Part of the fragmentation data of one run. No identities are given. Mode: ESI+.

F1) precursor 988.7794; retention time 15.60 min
ion 111.044: 1
ion 115.075: 1
ion 143.070: 3
ion 988.778: 100

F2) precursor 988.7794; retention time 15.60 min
ion 970.996: 100

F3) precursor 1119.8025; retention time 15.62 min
ion 1075.800: 13
ion 1083.914: 16
ion 1087.913: 23
ion 1101.953: 100

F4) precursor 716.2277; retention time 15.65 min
ion 147.066: 6
ion 149.045: 7
ion 184.073: 72
ion 207.032: 5
ion 221.083: 4
ion 223.063: 13
ion 237.079: 57
ion 266.999: 19
ion 281.050: 29
ion 285.009: 14
ion 299.060: 10
ion 341.017: 56
ion 355.070: 100
ion 359.028: 21
ion 371.101: 8
ion 429.087: 15

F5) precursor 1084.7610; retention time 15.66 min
ion 592.354: 6
ion 625.445: 5
ion 643.457: 46
ion 647.529: 6
ion 661.477: 100
ion 1066.857: 29

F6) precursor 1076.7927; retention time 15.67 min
ion 581.592: 4
ion 609.465: 34
ion 627.581: 100
ion 641.541: 8
ion 752.643: 6
ion 884.902: 4
ion 927.790: 5
ion 945.899: 5
ion 992.950: 4
ion 1008.958: 4
ion 1018.230: 4
ion 1032.838: 4
ion 1040.980: 10
ion 1044.736: 15
ion 1058.833: 86
ion 1059.950: 10

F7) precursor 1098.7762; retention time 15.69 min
ion 309.302: 4
ion 643.489: 31
ion 649.534: 4
ion 661.453: 100
ion 671.516: 11
ion 675.588: 5
ion 689.469: 29
ion 766.838: 6
ion 898.778: 4
ion 967.935: 7
ion 985.910: 8
ion 1055.006: 5
ion 1062.994: 5
ion 1080.898: 52

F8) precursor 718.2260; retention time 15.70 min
ion 121.100: 5
ion 164.092: 21
ion 184.073: 100
ion 185.078: 12
ion 237.079: 9
ion 239.077: 6
ion 269.233: 4
ion 275.714: 4
ion 341.019: 6
ion 346.090: 5
ion 355.071: 15
ion 356.070: 9
ion 357.069: 20
ion 431.078: 6
ion 452.190: 4
ion 537.095: 4
ion 545.203: 4
ion 570.117: 4
ion 612.717: 4
ion 681.953: 4
ion 699.534: 10
ion 712.910: 5

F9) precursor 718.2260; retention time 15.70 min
ion 183.979: 6
ion 355.079: 6
ion 357.109: 9
ion 371.217: 8
ion 373.217: 10
ion 429.193: 14
ion 430.122: 10
ion 431.129: 36
ion 445.099: 10
ion 446.205: 5
ion 447.188: 15
ion 577.639: 5
ion 653.311: 5
ion 659.629: 5
ion 663.702: 6
ion 664.773: 5
ion 669.193: 40
ion 681.687: 25
ion 682.663: 16
ion 683.278: 25
ion 699.683: 100
ion 700.634: 70

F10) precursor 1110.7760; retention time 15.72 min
ion 625.454: 6
ion 643.483: 43
ion 661.453: 100
ion 675.588: 5
ion 1092.861: 29

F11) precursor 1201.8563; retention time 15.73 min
ion 655.385: 8
ion 675.685: 7
ion 816.852: 6
ion 824.655: 9
ion 830.764: 6
ion 852.612: 9
ion 985.900: 6
ion 998.575: 9
ion 1013.952: 8
ion 1031.777: 6
ion 1045.960: 7
ion 1056.783: 8
ion 1084.933: 8
ion 1125.703: 7
ion 1141.946: 11
ion 1143.847: 23
ion 1158.031: 7
ion 1166.030: 22
ion 1170.163: 9
ion 1183.314: 9
ion 1183.957: 100
ion 1184.923: 17

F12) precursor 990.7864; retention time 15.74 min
ion 973.005: 100

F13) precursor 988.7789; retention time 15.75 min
ion 111.044: 1
ion 143.070: 2
ion 988.777: 100

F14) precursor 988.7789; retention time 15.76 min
ion 970.882: 100

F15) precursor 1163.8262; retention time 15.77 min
ion 657.690: 6
ion 735.753: 5
ion 789.985: 5
ion 867.132: 5
ion 871.065: 5
ion 878.934: 4
ion 1018.886: 7
ion 1025.757: 6
ion 1095.095: 7
ion 1095.896: 12
ion 1110.095: 6
ion 1118.098: 13
ion 1120.010: 9
ion 1127.979: 15
ion 1132.078: 7
ion 1134.364: 4
ion 1145.850: 100
ion 1146.811: 5

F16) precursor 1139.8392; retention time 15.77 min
ion 643.620: 27
ion 644.530: 31
ion 661.548: 32
ion 662.543: 30
ion 853.911: 8
ion 1064.002: 7
ion 1079.812: 7
ion 1096.001: 11
ion 1103.915: 26
ion 1108.015: 21
ion 1121.954: 100
ion 1122.876: 19

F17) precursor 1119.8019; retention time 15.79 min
ion 683.530: 6
ion 755.540: 7
ion 838.458: 6
ion 919.744: 7
ion 927.893: 7
ion 954.479: 8
ion 1028.638: 10
ion 1034.088: 6
ion 1059.880: 14
ion 1076.036: 11
ion 1083.938: 8
ion 1087.977: 12
ion 1101.939: 100
ion 1103.123: 13

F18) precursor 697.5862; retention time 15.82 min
ion 250.163: 10
ion 498.457: 7
ion 566.585: 11
ion 592.615: 6
ion 630.680: 12
ion 639.478: 5
ion 648.627: 100
ion 661.521: 8
ion 678.721: 8
ion 679.688: 37
ion 680.596: 10

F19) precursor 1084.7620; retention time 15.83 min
ion 592.415: 7
ion 615.353: 5
ion 625.448: 6
ion 633.453: 6
ion 643.429: 49
ion 661.446: 100
ion 1066.853: 25

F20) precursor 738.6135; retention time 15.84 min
ion 679.581: 5
ion 680.598: 6
ion 702.671: 5
ion 719.848: 25
ion 720.688: 100
ion 721.606: 5

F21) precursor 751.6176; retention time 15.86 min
ion 605.709: 10
ion 629.712: 21
ion 647.673: 100
ion 665.688: 42
ion 691.850: 4
ion 709.723: 47
ion 733.098: 8
ion 733.736: 39

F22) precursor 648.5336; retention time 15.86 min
ion 250.210: 10
ion 252.103: 5
ion 296.193: 5
ion 362.296: 4
ion 421.478: 4
ion 444.414: 6
ion 456.350: 4
ion 470.430: 5
ion 498.483: 7
ion 507.505: 16
ion 524.456: 5
ion 538.466: 6
ion 552.415: 4
ion 566.594: 5
ion 578.532: 5
ion 592.464: 13
ion 606.687: 14
ion 630.545: 100
ion 631.561: 7

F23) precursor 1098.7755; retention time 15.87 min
ion 615.918: 6
ion 616.907: 6
ion 620.635: 6
ion 633.664: 6
ion 634.419: 7
ion 635.494: 6
ion 643.432: 28
ion 657.480: 17
ion 661.478: 98
ion 671.426: 19
ion 675.490: 100
ion 689.571: 32
ion 703.541: 10
ion 722.910: 9
ion 734.858: 8
ion 766.775: 25
ion 898.797: 20
ion 1040.855: 6
ion 1055.319: 8
ion 1062.874: 10
ion 1066.921: 8
ion 1080.898: 90

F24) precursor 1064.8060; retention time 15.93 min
ion 609.535: 28
ion 627.466: 100
ion 628.668: 6
ion 641.515: 12
ion 825.657: 4
ion 915.855: 5
ion 988.946: 4
ion 1018.863: 4
ion 1029.001: 9
ion 1032.443: 5
ion 1033.818: 4
ion 1045.971: 7
ion 1046.938: 68
ion 1047.765: 8

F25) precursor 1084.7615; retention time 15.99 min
ion 592.454: 6
ion 625.560: 4
ion 643.482: 44
ion 661.478: 100
ion 919.841: 6
ion 1066.904: 21

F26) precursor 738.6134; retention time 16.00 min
ion 597.566: 8
ion 648.620: 5
ion 679.825: 5
ion 680.784: 7
ion 693.688: 5
ion 701.627: 5
ion 702.666: 16
ion 703.676: 7
ion 706.745: 5
ion 719.694: 28
ion 720.640: 100
ion 721.629: 18

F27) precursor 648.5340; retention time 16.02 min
ion 250.178: 17
ion 296.210: 5
ion 421.476: 5
ion 444.384: 5
ion 458.503: 5
ion 470.455: 8
ion 472.418: 5
ion 478.416: 6
ion 482.449: 6
ion 484.515: 7
ion 498.437: 7
ion 507.585: 10
ion 512.464: 5
ion 524.438: 8
ion 536.410: 7
ion 538.489: 7
ion 552.471: 9
ion 566.567: 6
ion 592.478: 50
ion 606.686: 15
ion 630.590: 100
ion 631.582: 7

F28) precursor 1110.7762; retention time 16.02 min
ion 122.015: 26
ion 201.124: 28
ion 296.197: 24
ion 314.206: 29
ion 354.888: 26
ion 433.281: 27
ion 439.441: 24
ion 469.953: 23
ion 512.401: 29
ion 519.415: 46
ion 593.478: 23
ion 604.502: 100
ion 625.369: 57
ion 632.500: 50
ion 643.379: 56
ion 671.524: 23
ion 686.450: 23
ion 827.048: 27
ion 894.990: 25
ion 983.773: 24
ion 1053.939: 24
ion 1101.631: 24

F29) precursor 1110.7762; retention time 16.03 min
ion 592.508: 5
ion 625.474: 6
ion 643.462: 48
ion 661.465: 100
ion 1092.923: 23

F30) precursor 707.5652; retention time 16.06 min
ion 231.146: 16
ion 344.258: 11
ion 477.444: 15
ion 576.568: 16
ion 590.581: 9
ion 594.524: 100
ion 607.931: 6
ion 608.589: 53
ion 633.590: 4
ion 647.662: 5
ion 665.730: 6
ion 679.631: 5
ion 688.662: 5
ion 689.648: 27

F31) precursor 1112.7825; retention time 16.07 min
ion 593.498: 4
ion 626.567: 6
ion 627.587: 4
ion 643.490: 24
ion 644.488: 54
ion 645.492: 35
ion 661.485: 46
ion 662.496: 100
ion 663.499: 80
ion 947.891: 5
ion 1094.873: 57

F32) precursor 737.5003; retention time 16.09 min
ion 98.015: 32
ion 104.107: 100
ion 121.100: 59
ion 132.101: 91
ion 184.073: 61
ion 212.890: 39
ion 345.420: 35
ion 354.342: 37
ion 365.405: 39
ion 380.314: 51
ion 447.292: 38
ion 541.374: 40
ion 561.211: 37
ion 596.468: 64
ion 677.611: 36
ion 719.585: 65

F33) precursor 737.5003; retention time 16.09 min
ion 411.435: 5
ion 595.680: 9
ion 596.596: 20
ion 623.631: 4
ion 679.604: 7
ion 691.699: 4
ion 700.712: 5
ion 701.663: 13
ion 718.719: 41
ion 719.662: 100
ion 720.626: 8

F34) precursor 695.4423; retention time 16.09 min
ion 237.148: 4
ion 347.177: 6
ion 471.193: 13
ion 509.244: 6
ion 527.255: 21
ion 535.296: 12
ion 583.318: 68
ion 591.359: 23
ion 639.380: 100
ion 647.421: 19
ion 695.441: 38

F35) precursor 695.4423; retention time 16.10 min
ion 583.352: 11
ion 621.429: 7
ion 639.414: 100
ion 647.452: 80
ion 676.636: 6
ion 677.597: 18

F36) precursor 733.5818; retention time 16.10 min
ion 231.138: 13
ion 344.329: 9
ion 503.444: 14
ion 602.532: 15
ion 616.619: 6
ion 620.495: 100
ion 634.512: 42
ion 705.534: 5
ion 715.622: 15

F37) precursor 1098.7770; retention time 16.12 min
ion 592.396: 5
ion 606.462: 5
ion 625.607: 5
ion 643.403: 54
ion 657.384: 28
ion 661.419: 100
ion 675.420: 68
ion 933.920: 5
ion 1062.898: 4
ion 1080.828: 56

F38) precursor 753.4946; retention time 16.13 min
ion 411.469: 5
ion 441.407: 5
ion 514.435: 9
ion 648.671: 8
ion 649.668: 5
ion 666.729: 5
ion 693.673: 5
ion 695.549: 5
ion 707.692: 13
ion 708.670: 24
ion 711.642: 5
ion 717.641: 9
ion 721.621: 8
ion 734.672: 47
ion 735.636: 100
ion 736.556: 8

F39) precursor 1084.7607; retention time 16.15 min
ion 592.514: 5
ion 625.459: 5
ion 629.449: 12
ion 643.504: 48
ion 647.460: 36
ion 661.503: 100
ion 919.878: 5
ion 1066.879: 29

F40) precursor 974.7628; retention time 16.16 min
ion 973.756: 14
ion 974.084: 1
ion 974.176: 1
ion 974.269: 1
ion 974.358: 1
ion 974.763: 100
ion 975.094: 1
ion 975.190: 1

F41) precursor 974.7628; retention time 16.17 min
ion 956.102: 50
ion 956.926: 100

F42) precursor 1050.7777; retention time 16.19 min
ion 558.525: 5
ion 591.415: 4
ion 609.448: 43
ion 627.457: 100
ion 919.741: 6
ion 1032.892: 27

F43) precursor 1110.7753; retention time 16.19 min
ion 592.456: 5
ion 625.438: 5
ion 628.515: 4
ion 629.523: 5
ion 643.428: 49
ion 647.428: 7
ion 661.443: 100
ion 1052.189: 6
ion 1052.844: 29
ion 1092.857: 18

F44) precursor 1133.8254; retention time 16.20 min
ion 547.559: 4
ion 627.480: 14
ion 748.686: 5
ion 858.706: 4
ion 941.909: 5
ion 969.679: 9
ion 987.812: 10
ion 1064.836: 5
ion 1065.675: 6
ion 1066.552: 8
ion 1076.386: 4
ion 1077.004: 33
ion 1091.001: 16
ion 1091.849: 5
ion 1099.066: 10
ion 1102.967: 17
ion 1116.934: 100
ion 1117.867: 4

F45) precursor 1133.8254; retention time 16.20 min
ion 839.639: 18
ion 968.928: 26
ion 986.868: 21
ion 1090.740: 16
ion 1097.839: 23
ion 1115.865: 100
ion 1116.920: 18

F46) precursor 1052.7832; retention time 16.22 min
ion 559.526: 5
ion 592.465: 4
ion 609.523: 21
ion 610.506: 38
ion 611.493: 26
ion 627.524: 46
ion 628.510: 100
ion 629.485: 71
ion 921.826: 5
ion 1034.317: 4
ion 1034.940: 40

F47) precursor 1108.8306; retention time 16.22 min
ion 100.004: 14
ion 114.073: 13
ion 128.127: 13
ion 199.783: 14
ion 221.281: 15
ion 285.794: 15
ion 337.006: 16
ion 424.375: 19
ion 478.397: 14
ion 493.402: 35
ion 496.317: 31
ion 578.477: 18
ion 591.385: 58
ion 606.485: 29
ion 609.396: 100
ion 627.406: 31
ion 642.609: 15
ion 660.683: 15
ion 777.758: 16
ion 794.567: 18
ion 847.032: 14
ion 1013.629: 14

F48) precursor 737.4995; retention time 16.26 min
ion 227.134: 13
ion 255.178: 19
ion 380.418: 5
ion 439.388: 4
ion 556.629: 4
ion 564.597: 5
ion 582.510: 65
ion 595.528: 11
ion 596.527: 35
ion 606.689: 4
ion 624.602: 6
ion 679.627: 5
ion 691.647: 4
ion 701.645: 7
ion 718.659: 38
ion 719.623: 100
ion 720.585: 7

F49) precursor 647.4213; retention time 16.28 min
ion 423.181: 12
ion 479.263: 46
ion 480.307: 5
ion 535.330: 54
ion 536.483: 7
ion 591.386: 100
ion 628.636: 20
ion 629.544: 49

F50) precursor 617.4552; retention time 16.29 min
ion 409.321: 9
ion 425.320: 7
ion 481.375: 10
ion 493.340: 11
ion 533.419: 4
ion 549.418: 100
ion 599.500: 21

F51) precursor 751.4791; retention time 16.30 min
ion 589.559: 5
ion 647.515: 28
ion 705.495: 100
ion 732.642: 9
ion 733.651: 32

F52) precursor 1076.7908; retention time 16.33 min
ion 173.128: 23
ion 201.123: 40
ion 268.201: 18
ion 296.196: 44
ion 310.214: 17
ion 314.207: 30
ion 397.244: 25
ion 422.399: 39
ion 427.291: 25
ion 450.394: 32
ion 468.317: 18
ion 478.303: 33
ion 496.311: 43
ion 519.415: 82
ion 537.425: 22
ion 581.403: 22
ion 586.491: 21
ion 591.384: 53
ion 604.504: 92
ion 609.396: 100
ion 627.406: 27
ion 632.498: 35

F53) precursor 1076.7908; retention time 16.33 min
ion 558.509: 5
ion 591.567: 5
ion 609.508: 40
ion 627.480: 100
ion 945.899: 5
ion 1058.896: 29

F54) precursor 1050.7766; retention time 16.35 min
ion 609.434: 37
ion 627.461: 100
ion 919.830: 7
ion 1032.862: 23

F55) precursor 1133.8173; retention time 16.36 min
ion 855.568: 15
ion 1097.962: 13
ion 1115.795: 100
ion 1116.693: 8

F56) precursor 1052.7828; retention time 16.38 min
ion 559.494: 4
ion 592.490: 6
ion 609.416: 19
ion 610.474: 37
ion 611.458: 28
ion 627.488: 47
ion 628.487: 100
ion 629.466: 72
ion 903.758: 5
ion 921.816: 8
ion 1034.266: 4
ion 1034.889: 53

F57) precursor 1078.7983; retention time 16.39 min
ion 592.568: 5
ion 593.529: 4
ion 609.502: 22
ion 610.479: 39
ion 611.468: 31
ion 627.491: 50
ion 628.498: 100
ion 629.495: 64
ion 947.826: 7
ion 1060.849: 46

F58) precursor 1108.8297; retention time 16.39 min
ion 627.410: 24
ion 1050.822: 100

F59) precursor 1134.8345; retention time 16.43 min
ion 627.503: 14
ion 628.515: 15
ion 1077.029: 12
ion 1077.909: 100
ion 1117.852: 4

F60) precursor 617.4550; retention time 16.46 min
ion 353.363: 4
ion 493.349: 8
ion 533.478: 5
ion 549.483: 100
ion 599.518: 26

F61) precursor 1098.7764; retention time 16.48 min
ion 592.323: 5
ion 625.354: 5
ion 643.407: 40
ion 657.425: 8
ion 661.425: 100
ion 675.461: 15
ion 1080.835: 23

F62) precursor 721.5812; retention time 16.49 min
ion 245.183: 11
ion 358.301: 7
ion 477.473: 9
ion 590.630: 11
ion 608.533: 100
ion 693.647: 5
ion 703.646: 13

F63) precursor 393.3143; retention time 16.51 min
ion 199.057: 7
ion 211.064: 7
ion 251.107: 7
ion 267.139: 32
ion 268.142: 100
ion 269.133: 27
ion 283.176: 9
ion 291.187: 4
ion 297.117: 6
ion 309.186: 12
ion 323.164: 6
ion 335.249: 26
ion 375.321: 26

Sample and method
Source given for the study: soil microbial community
Acquired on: LTQ Orbitrap Velos Pro
Preparation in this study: Soil extracted with MPLEx (chloroform/methanol/water); lipid layer analysed by reversed-phase LC-MS/MS (CSH C18, 34 min gradient) on an LTQ Orbitrap Velos Pro, positive mode, HCD and CID.
Method: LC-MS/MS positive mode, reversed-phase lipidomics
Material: arid grassland soil
Treatment: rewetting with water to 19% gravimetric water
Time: 20 min after wet-up
Project: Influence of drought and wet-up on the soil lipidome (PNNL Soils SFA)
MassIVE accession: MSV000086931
